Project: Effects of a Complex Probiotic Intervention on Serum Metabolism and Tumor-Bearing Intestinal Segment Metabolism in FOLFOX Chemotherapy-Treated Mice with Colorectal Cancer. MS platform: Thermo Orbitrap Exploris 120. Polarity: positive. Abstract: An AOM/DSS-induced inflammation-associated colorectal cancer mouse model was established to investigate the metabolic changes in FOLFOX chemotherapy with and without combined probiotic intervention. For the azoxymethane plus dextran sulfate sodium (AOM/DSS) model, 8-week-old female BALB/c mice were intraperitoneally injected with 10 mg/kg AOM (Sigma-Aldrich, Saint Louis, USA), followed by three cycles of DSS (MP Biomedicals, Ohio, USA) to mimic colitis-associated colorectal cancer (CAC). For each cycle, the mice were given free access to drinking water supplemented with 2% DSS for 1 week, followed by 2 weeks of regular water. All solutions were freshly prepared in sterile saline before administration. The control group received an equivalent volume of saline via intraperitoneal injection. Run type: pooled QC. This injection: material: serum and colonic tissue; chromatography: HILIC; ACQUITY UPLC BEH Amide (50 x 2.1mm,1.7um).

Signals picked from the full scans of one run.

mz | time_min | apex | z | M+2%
74.096 | 0.19 | 1.5e7 | - | -
702.213 | 0.25 | 4.0e8 | 1 | 49
776.231 | 0.25 | 2.2e8 | 1 | 58
850.250 | 0.25 | 8.8e7 | 1 | 65
642.210 | 0.25 | 5.3e7 | 1 | 39
716.228 | 0.25 | 3.7e7 | 1 | 47
568.191 | 0.25 | 3.5e7 | 1 | 35
78.024 | 0.25 | 1.9e7 | - | -
656.226 | 0.25 | 1.8e7 | 1 | 44
536.165 | 0.25 | 1.7e7 | - | -
610.183 | 0.25 | 1.7e7 | - | -
790.247 | 0.25 | 1.6e7 | - | -
730.244 | 0.25 | 1.6e7 | 1 | 49
791.248 | 0.25 | 1.4e7 | 1 | 38
78.135 | 0.25 | 1.2e7 | - | -
86.248 | 0.25 | 1.0e7 | - | -
804.263 | 0.25 | 1.0e7 | 1 | 58
864.266 | 0.25 | 6.8e6 | 1 | 82
86.360 | 0.25 | 6.6e6 | - | -
70.022 | 0.25 | 6.3e6 | - | -
686.179 | 0.25 | 6.2e6 | 1 | -
736.542 | 0.25 | 5.0e6 | 1 | -
613.162 | 0.25 | 5.0e6 | 1 | -
684.202 | 0.25 | 4.7e6 | - | -
86.471 | 0.25 | 4.1e6 | - | -
628.194 | 0.26 | 4.2e8 | 1 | 43
554.175 | 0.26 | 2.1e8 | 1 | 33
371.101 | 0.26 | 6.6e7 | 1 | 18
924.269 | 0.26 | 3.0e7 | 1 | 79
408.293 | 0.26 | 2.6e7 | 1 | -
708.511 | 0.26 | 2.5e7 | 1 | 12
463.130 | 0.26 | 2.4e7 | 1 | 24
480.157 | 0.26 | 1.8e7 | 1 | 26
429.372 | 0.26 | 1.8e7 | 1 | 14
445.120 | 0.26 | 1.7e7 | 1 | 26
680.480 | 0.26 | 1.3e7 | 1 | 12
999.289 | 0.26 | 1.3e7 | 1 | 53
998.288 | 0.26 | 1.2e7 | - | -
223.063 | 0.26 | 1.1e7 | - | -
355.069 | 0.26 | 1.1e7 | 1 | 17
663.453 | 0.26 | 9.5e6 | 1 | -
582.207 | 0.26 | 8.5e6 | 1 | 30
519.138 | 0.26 | 8.0e6 | 1 | 35
494.172 | 0.26 | 7.7e6 | 1 | -
649.123 | 0.26 | 7.1e6 | 1 | 44
575.105 | 0.26 | 7.0e6 | - | -
297.082 | 0.26 | 6.4e6 | - | -
248.059 | 0.26 | 6.3e6 | - | -
612.163 | 0.26 | 5.9e6 | - | -
1072.307 | 0.26 | 5.7e6 | 1 | 103
723.143 | 0.26 | 5.5e6 | 1 | 57
593.157 | 0.26 | 4.6e6 | 1 | -
878.282 | 0.26 | 4.0e6 | - | -
299.061 | 0.26 | 3.7e6 | - | -
879.283 | 0.26 | 3.6e6 | 1 | 44
633.150 | 0.26 | 3.6e6 | 1 | -
502.316 | 0.27 | 5.0e7 | - | -
393.286 | 0.27 | 3.5e7 | - | -
376.259 | 0.27 | 1.6e7 | - | -
352.321 | 0.27 | 1.4e7 | - | -
336.326 | 0.27 | 5.8e6 | - | -
460.269 | 0.28 | 2.2e8 | 1 | -
415.211 | 0.28 | 1.5e8 | 1 | -
432.238 | 0.28 | 1.3e8 | 1 | -
173.085 | 0.28 | 1.2e7 | - | -
836.544 | 0.28 | 8.1e6 | - | -
228.195 | 0.29 | 8.9e6 | - | -
512.415 | 0.29 | 4.2e6 | - | -
282.227 | 0.29 | 3.7e6 | - | -
189.066 | 0.30 | 1.7e7 | - | -
820.525 | 0.30 | 1.7e7 | 1 | -
634.452 | 0.30 | 4.8e6 | 1 | -
774.540 | 0.30 | 3.7e6 | 1 | -
780.552 | 0.31 | 3.0e7 | - | -
747.609 | 0.31 | 1.3e7 | - | -
724.527 | 0.31 | 1.2e7 | 1 | 20
748.527 | 0.31 | 1.1e7 | 1 | -
750.542 | 0.31 | 8.7e6 | - | -
768.552 | 0.31 | 7.0e6 | 1 | -
772.584 | 0.31 | 6.1e6 | - | -
752.558 | 0.31 | 5.0e6 | - | -
774.598 | 0.31 | 3.8e6 | 1 | -
758.568 | 0.32 | 3.3e8 | 1 | -
760.583 | 0.32 | 2.9e8 | 1 | 11
732.553 | 0.32 | 1.1e8 | 1 | -
734.568 | 0.32 | 6.7e7 | 1 | 11
756.553 | 0.32 | 2.9e7 | 1 | -
730.538 | 0.32 | 1.6e7 | 1 | -
84.286 | 0.32 | 1.6e7 | - | -
718.574 | 0.32 | 1.3e7 | 1 | 24
746.568 | 0.32 | 1.1e7 | 1 | 15
744.552 | 0.32 | 6.4e6 | 1 | -
84.621 | 0.32 | 5.6e6 | - | -
740.521 | 0.32 | 4.3e6 | 1 | -
764.521 | 0.32 | 3.9e6 | 1 | -
718.537 | 0.32 | 3.8e6 | 1 | -
706.538 | 0.34 | 1.7e7 | 1 | 11
720.552 | 0.34 | 5.7e6 | 1 | 11
704.522 | 0.34 | 3.6e6 | 1 | -
796.524 | 0.35 | 1.8e7 | 1 | -
